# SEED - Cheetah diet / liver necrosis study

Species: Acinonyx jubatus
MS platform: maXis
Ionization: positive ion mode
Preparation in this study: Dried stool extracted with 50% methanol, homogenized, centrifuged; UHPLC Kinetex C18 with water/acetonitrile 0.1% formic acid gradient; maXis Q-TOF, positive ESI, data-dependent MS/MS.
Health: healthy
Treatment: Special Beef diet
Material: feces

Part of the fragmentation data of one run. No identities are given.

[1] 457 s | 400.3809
#Peak m/z|height
311.294|999
312.296|209
400.377|116

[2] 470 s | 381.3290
#Peak m/z|height
111.037|90
113.017|98
127.033|93
129.049|170
130.046|47
145.042|140
363.319|142
364.320|115
365.306|70
381.330|999

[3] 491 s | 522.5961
#Peak m/z|height
80.950|39
298.344|46
522.596|999

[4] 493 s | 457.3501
#Peak m/z|height
184.887|48
457.351|999

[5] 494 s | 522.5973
#Peak m/z|height
184.890|55
522.598|999

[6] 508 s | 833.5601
#Peak m/z|height
833.405|24
833.560|999
833.666|21

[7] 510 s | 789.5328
#Peak m/z|height
310.281|13
519.268|19
619.189|13
621.188|11
675.451|14
676.476|14
731.527|24
770.574|15
787.574|23
789.535|999

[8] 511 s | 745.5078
#Peak m/z|height
310.284|6
519.265|8
745.508|999

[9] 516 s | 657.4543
#Peak m/z|height
520.268|39
657.455|999

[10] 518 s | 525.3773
#Peak m/z|height
522.598|675
523.601|242
525.378|999

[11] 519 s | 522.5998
#Peak m/z|height
309.278|29
522.600|999

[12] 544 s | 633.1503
#Peak m/z|height
223.063|60
224.065|22
225.060|34
227.040|16
281.050|25
282.051|21
283.051|19
283.267|20
287.010|18
299.059|46
301.059|38
311.292|20
355.071|56
356.069|49
357.067|79
358.067|48
359.026|22
361.024|26
373.095|35
431.087|21
631.433|22
633.150|999

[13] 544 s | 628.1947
#Peak m/z|height
73.048|74
149.044|83
167.056|70
207.032|108
223.063|432
224.065|118
225.043|248
266.999|163
281.051|196
282.053|64
285.009|293
297.082|82
299.062|264
300.060|115
341.018|132
355.070|999
356.070|391
357.068|281
359.027|199
360.032|92
371.100|201
429.087|69

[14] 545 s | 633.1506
#Peak m/z|height
73.047|22
209.032|23
223.064|49
224.063|36
225.059|40
283.051|36
283.266|31
285.010|32
287.006|36
299.064|41
301.062|31
311.297|32
342.017|21
355.071|86
356.073|53
357.071|116
358.066|54
359.027|20
360.035|20
361.027|24
371.099|30
633.150|999

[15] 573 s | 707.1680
#Peak m/z|height
167.054|13
223.064|43
225.056|18
266.999|14
267.998|13
283.051|21
287.009|21
299.064|33
300.065|15
301.062|23
343.013|19
355.070|55
356.074|64
357.069|68
358.069|27
359.026|24
360.030|18
361.024|24
371.103|20
373.096|14
431.088|22
707.168|999

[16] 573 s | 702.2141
#Peak m/z|height
73.046|89
149.045|74
223.065|398
225.042|129
267.000|100
281.052|192
285.009|210
297.083|112
299.062|248
300.061|69
341.018|109
342.015|67
355.068|999
356.071|273
357.068|198
359.027|368
360.035|83
371.103|253
372.102|99
429.087|215
430.090|99
445.123|79

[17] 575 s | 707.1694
#Peak m/z|height
167.058|25
223.064|54
224.058|23
225.063|25
269.004|22
281.051|36
286.003|24
287.009|25
299.056|30
299.081|38
301.057|39
341.016|24
355.069|94
356.072|90
357.069|125
358.070|37
359.026|22
362.026|25
447.119|26
707.167|999

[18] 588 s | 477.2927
#Peak m/z|height
80.947|53
91.054|51
147.116|93
153.000|32
171.012|52
184.889|38
239.115|32
251.043|38
253.043|999
254.047|111
271.048|40
298.347|34
307.107|38
309.104|653
310.106|98
363.173|38
365.168|288
366.165|68
461.259|78
474.351|30

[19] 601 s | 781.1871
#Peak m/z|height
149.045|30
223.062|48
225.044|32
267.001|21
285.010|33
297.088|24
299.062|74
300.064|42
301.065|37
341.017|30
343.021|30
355.072|121
356.071|114
357.070|87
358.071|29
359.028|52
361.030|45
371.104|51
372.102|30
373.094|35
431.085|44
781.188|999

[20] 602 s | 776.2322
#Peak m/z|height
223.063|333
225.044|105
266.998|101
281.051|228
285.011|138
297.084|125
299.062|441
300.064|120
301.062|82
341.020|151
355.069|999
356.070|313
357.068|173
358.069|78
359.030|309
360.025|122
371.101|290
372.102|120
429.090|216
430.089|116
431.090|110
445.121|73

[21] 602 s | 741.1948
#Peak m/z|height
73.047|150
147.066|367
149.046|480
167.057|365
221.085|232
225.044|260
239.095|390
281.051|576
282.050|258
285.012|152
299.063|999
300.062|290
301.062|255
341.019|386
344.975|196
345.975|145
355.069|278
359.028|547
360.031|160
361.026|131
415.036|437
429.089|152

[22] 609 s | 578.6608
#Peak m/z|height
280.270|59
281.292|93
282.280|162
295.273|96
296.260|198
297.282|58
299.304|94
309.330|57
310.309|315
311.311|48
313.284|113
314.285|65
324.285|104
327.334|56
371.168|48
575.413|142
576.424|62
578.662|999

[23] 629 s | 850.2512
#Peak m/z|height
223.064|190
225.047|51
281.051|156
285.009|124
297.083|84
299.063|314
300.063|59
301.059|54
341.018|164
355.070|999
356.071|315
357.067|146
359.029|224
360.030|113
371.101|380
372.103|129
373.096|105
415.040|52
429.088|251
430.090|124
431.090|56
445.121|140

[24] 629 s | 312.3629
#Peak m/z|height
95.087|34
312.363|999

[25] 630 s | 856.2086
#Peak m/z|height
223.066|146
267.000|86
281.053|72
286.008|81
299.064|142
300.060|70
301.061|80
341.018|66
343.017|79
355.070|329
356.073|240
357.067|524
358.069|168
359.066|114
361.026|128
372.097|75
373.100|118
374.089|66
430.087|66
431.089|120
432.088|77
856.207|999

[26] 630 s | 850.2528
#Peak m/z|height
167.056|99
223.063|311
225.045|116
267.001|122
281.052|227
285.012|206
286.013|109
297.084|102
299.062|277
300.062|126
341.018|176
355.070|999
356.073|368
357.070|264
359.027|328
360.024|68
371.100|393
372.099|107
429.087|178
430.090|113
445.119|158
446.123|74

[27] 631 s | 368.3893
#Peak m/z|height
102.092|110
368.391|999

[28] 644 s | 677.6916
#Peak m/z|height
138.126|143
166.122|409
167.126|76
184.134|390
185.135|100
242.283|414
243.293|88
270.315|469
271.319|70
380.385|55
407.397|253
408.392|241
409.390|133
435.428|73
436.419|85
675.471|66
675.533|60
677.693|999

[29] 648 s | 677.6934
#Peak m/z|height
71.085|54
138.125|46
166.121|208
184.134|300
240.271|51
242.284|288
243.297|84
270.319|351
407.397|141
408.395|164
435.439|92
436.417|120
437.413|66
675.470|61
677.688|999

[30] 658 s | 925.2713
#Peak m/z|height
223.064|145
266.998|87
281.054|178
285.011|123
299.063|266
300.060|57
341.016|135
355.069|999
356.070|350
357.069|180
359.029|277
361.027|61
371.101|401
372.102|140
373.091|74
429.089|308
430.090|131
431.087|82
445.120|148
446.118|59
922.004|350
923.013|62

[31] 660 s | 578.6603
#Peak m/z|height
80.949|54
296.294|47
575.424|131
576.418|98
578.662|999

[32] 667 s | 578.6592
#Peak m/z|height
282.276|87
296.301|73
310.309|94
575.365|92
575.413|95
576.420|73
578.660|999

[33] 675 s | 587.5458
#Peak m/z|height
585.370|55
585.409|60
587.544|999

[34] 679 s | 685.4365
#Peak m/z|height
683.444|10
685.436|999

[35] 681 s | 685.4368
#Peak m/z|height
683.438|8
685.436|999

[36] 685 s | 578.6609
#Peak m/z|height
216.920|43
575.309|60
575.408|88
576.375|44
576.426|102
578.661|999

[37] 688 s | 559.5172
#Peak m/z|height
557.437|57
559.520|999

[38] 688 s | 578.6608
#Peak m/z|height
519.270|53
575.372|56
575.414|95
576.409|104
578.660|999

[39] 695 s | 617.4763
#Peak m/z|height
540.005|85
558.021|38
559.519|999
560.522|391
561.525|86
614.433|65
615.577|120

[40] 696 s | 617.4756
#Peak m/z|height
477.992|73
540.005|113
558.012|32
559.518|999
560.521|350
561.526|127
614.435|53
615.579|73

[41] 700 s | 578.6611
#Peak m/z|height
107.968|50
209.117|59
320.233|79
575.404|174
576.413|78
578.659|999
